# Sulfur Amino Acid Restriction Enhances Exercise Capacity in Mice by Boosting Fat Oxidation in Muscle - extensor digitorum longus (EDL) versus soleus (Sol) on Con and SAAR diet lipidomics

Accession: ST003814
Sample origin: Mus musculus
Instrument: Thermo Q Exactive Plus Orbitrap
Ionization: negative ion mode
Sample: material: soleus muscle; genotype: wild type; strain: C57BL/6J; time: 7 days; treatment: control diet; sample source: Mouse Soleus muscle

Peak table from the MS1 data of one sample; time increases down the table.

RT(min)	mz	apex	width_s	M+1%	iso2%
13.69	733.566	1.4e5	31	-	-
13.72	532.379	6.1e5	8	41	-
13.72	707.620	3.4e5	21	50	-
13.74	679.625	6.2e5	19	46	-
13.74	326.270	2.5e5	8	-	-
13.74	568.495	2.4e5	8	-	-
13.74	559.437	2.3e5	10	-	-
13.74	509.294	1.9e5	7	-	-
13.74	534.425	1.5e5	7	-	-
13.74	982.654	1.5e5	6	-	-
13.76	446.327	1.8e5	10	-	-
13.76	694.483	1.7e5	12	-	-
13.76	966.623	1.4e5	12	-	-
13.79	522.358	9.7e5	10	36	11
13.79	872.580	7.9e5	10	68	-
13.79	952.583	2.7e5	8	-	-
13.79	908.556	2.2e5	8	-	-
13.79	971.626	2.0e5	7	88	-
13.79	804.557	1.4e5	6	-	-
13.79	578.137	1.3e5	10	-	-
13.81	291.989	2.5e5	12	-	-
13.81	894.584	1.8e5	8	66	-
13.81	670.482	1.5e5	12	-	-
13.83	880.568	2.0e5	8	-	-
13.83	788.658	1.8e5	11	-	-
13.83	465.358	1.3e5	11	-	-
13.85	802.563	6.0e5	14	63	-
13.85	607.566	4.9e5	15	52	-
13.85	292.025	4.6e5	15	-	-
13.85	341.270	4.4e5	10	-	-
13.85	593.442	3.1e5	17	-	-
13.85	710.651	2.9e5	11	-	-
13.85	801.527	1.9e5	11	-	-
13.85	565.520	1.5e5	10	-	-
13.85	731.346	1.2e5	6	-	-
13.88	715.599	1.1e6	7	-	-
13.88	762.635	4.9e5	12	31	-
13.88	815.833	3.5e5	11	-	-
13.88	659.598	1.8e5	7	-	-
13.90	699.733	5.3e5	10	-	-
13.90	839.800	2.4e5	10	-	-
13.90	637.541	1.2e5	11	-	-
13.92	725.641	9.4e5	14	-	-
13.92	789.636	6.5e5	12	51	19
13.92	709.646	4.8e5	12	-	-
13.92	955.845	4.6e5	11	72	-
13.92	787.656	4.2e5	12	-	-
13.92	967.881	3.6e5	11	85	-
13.92	691.625	2.0e5	24	-	-
13.92	763.680	1.8e5	12	-	-
13.95	696.498	1.2e6	7	48	-
13.95	937.606	1.1e6	7	44	-
13.95	806.534	1.1e6	7	55	-
13.95	488.379	1.1e6	4	-	-
13.95	395.389	1.0e6	44	25	-
13.95	503.371	9.9e5	7	29	-
13.95	220.147	8.5e5	12	19	-
13.95	775.619	8.2e5	11	55	-
13.95	751.696	7.3e5	14	56	-
13.95	750.510	6.4e5	10	47	-
13.95	898.594	5.6e5	8	71	-
13.95	922.578	5.3e5	10	48	-
13.95	435.202	5.2e5	8	-	-
13.95	983.875	5.1e5	11	78	-
13.95	787.620	5.1e5	7	-	-
13.95	647.598	5.1e5	12	46	-
13.95	337.236	4.9e5	7	-	-
13.95	773.640	4.9e5	12	-	-
13.95	712.490	4.8e5	7	-	-
13.95	726.509	4.8e5	6	-	-
13.95	822.565	4.5e5	17	-	-
13.95	800.525	4.3e5	7	-	-
13.95	365.267	3.9e5	6	-	-
13.95	705.642	3.7e5	15	53	-
13.95	693.640	3.7e5	10	-	-
13.95	242.176	3.6e5	6	-	-
13.95	939.850	3.6e5	11	-	-
13.95	437.342	3.3e5	10	-	-
13.95	449.254	3.1e5	12	-	-
13.95	820.551	3.1e5	8	-	-
13.95	477.250	3.0e5	8	-	-
13.95	801.565	3.0e5	11	-	-
13.95	767.541	2.8e5	8	-	-
13.95	701.583	2.5e5	11	-	-
13.95	481.463	2.5e5	10	-	-
13.95	285.207	2.5e5	14	-	-
13.95	487.328	2.4e5	18	-	-
13.95	846.566	2.4e5	8	-	-
13.95	834.566	2.4e5	17	-	-
13.95	465.307	2.3e5	7	-	-
13.95	803.650	2.2e5	7	-	-
13.95	801.639	2.2e5	6	77	-
13.95	294.180	2.1e5	6	-	-
13.95	777.695	2.1e5	18	-	-
13.95	553.875	2.1e5	12	-	-
13.95	231.087	2.0e5	10	-	-
13.95	467.410	2.0e5	11	-	-
13.95	495.442	2.0e5	15	-	-
13.95	940.645	1.9e5	6	-	-
13.95	782.570	1.8e5	7	-	-
13.95	567.499	1.7e5	11	-	-
13.95	493.462	1.7e5	10	-	-
13.95	497.359	1.7e5	7	-	-
13.95	395.244	1.6e5	10	-	-
13.95	815.650	1.6e5	10	-	-
13.95	397.369	1.4e5	30	-	-
13.95	754.272	1.4e5	10	-	-
13.97	813.596	1.2e6	26	51	17
13.97	830.533	1.1e6	6	51	-
13.97	824.557	1.1e6	8	64	47
13.97	489.356	1.0e6	7	38	-
13.97	776.517	1.0e6	15	43	-
13.97	997.867	1.0e6	8	51	25
13.97	265.148	9.4e5	8	-	-
13.97	691.557	8.5e5	7	55	26
13.97	797.603	8.2e5	15	47	-
13.97	912.552	7.2e5	7	-	-
13.97	665.610	7.0e5	8	45	-
13.97	867.549	6.6e5	10	67	38
13.97	754.666	6.3e5	7	-	-
13.97	874.593	6.3e5	7	51	-
13.97	533.384	6.2e5	6	-	-
13.97	513.489	6.1e5	10	35	-
13.97	823.621	5.2e5	26	-	-
13.97	594.509	4.8e5	12	-	-
13.97	876.576	4.6e5	10	49	-
13.97	421.405	4.2e5	10	-	-
13.97	814.332	4.0e5	11	-	-
13.97	838.566	3.8e5	7	-	-
13.97	502.375	3.7e5	7	-	-
13.97	649.615	3.7e5	14	56	-
13.97	752.274	3.5e5	14	-	-
13.97	692.324	3.4e5	10	-	-
13.97	341.109	3.3e5	7	-	-
13.97	439.358	3.2e5	8	-	-
13.97	326.188	3.1e5	7	-	-
13.97	663.629	2.9e5	24	-	-
13.97	844.551	2.9e5	11	-	-
13.97	312.172	2.7e5	8	-	-
13.97	793.628	2.7e5	12	-	-
13.97	819.548	2.7e5	8	-	-
13.97	717.571	2.7e5	10	-	-
13.97	234.976	2.6e5	11	-	-
13.97	488.360	2.5e5	6	-	-
13.97	465.431	2.5e5	17	-	-
13.97	768.555	2.5e5	11	-	-
13.97	995.782	2.5e5	11	-	-
13.97	603.440	2.4e5	18	-	-
13.97	215.092	2.4e5	8	-	-
13.97	934.574	2.4e5	7	-	-
13.97	503.410	2.3e5	8	-	-
13.97	831.644	2.3e5	6	-	-
13.97	675.629	2.3e5	6	-	-
13.97	460.330	2.2e5	47	-	-
13.97	700.900	2.2e5	10	-	-
13.97	671.585	2.2e5	8	-	-
13.97	245.103	2.1e5	7	-	-
13.97	689.647	1.9e5	11	-	-
13.97	553.484	1.8e5	30	-	-
13.97	249.150	1.7e5	49	-	-
13.97	758.613	1.7e5	10	-	-
13.97	353.200	1.7e5	8	-	-
13.97	537.489	1.7e5	15	-	-
13.97	765.658	1.3e5	26	-	-
13.99	718.574	1.0e6	14	-	-
13.99	577.556	6.7e5	11	45	-
13.99	972.592	5.6e5	7	63	-
13.99	327.233	5.4e5	22	-	-
13.99	848.543	4.8e5	7	-	-
13.99	948.589	4.5e5	28	60	-
13.99	751.578	4.0e5	11	40	-
13.99	597.327	3.7e5	10	-	-
13.99	570.466	3.4e5	4	-	-
13.99	597.486	3.3e5	6	-	-
13.99	942.569	2.9e5	8	-	-
13.99	223.028	2.4e5	8	-	-
13.99	756.555	2.1e5	6	-	-
13.99	733.564	1.9e5	10	-	-
13.99	793.693	1.5e5	17	-	-
14.02	839.618	6.8e5	26	-	-
14.02	828.573	2.8e5	14	-	-
14.02	716.300	2.2e5	8	-	-
14.02	445.369	1.8e5	22	-	-
14.04	533.421	6.9e5	11	42	-
14.04	871.624	6.6e5	11	61	-
14.04	991.491	3.6e5	8	63	-
14.04	852.580	3.3e5	10	-	-
14.04	710.434	2.4e5	12	-	-
14.04	204.904	1.3e5	7	-	-
14.06	825.503	7.1e5	10	45	-
14.06	745.408	3.8e5	10	61	-
14.06	862.429	3.8e5	8	70	-
14.06	825.635	3.1e5	8	-	-
14.06	501.415	2.9e5	8	-	-
14.06	815.561	2.8e5	12	-	-
14.06	309.101	2.5e5	22	-	-
14.06	938.385	1.8e5	10	-	-
14.06	940.387	1.7e5	6	-	-
14.06	965.762	1.7e5	11	-	-
14.06	328.236	1.3e5	6	-	-
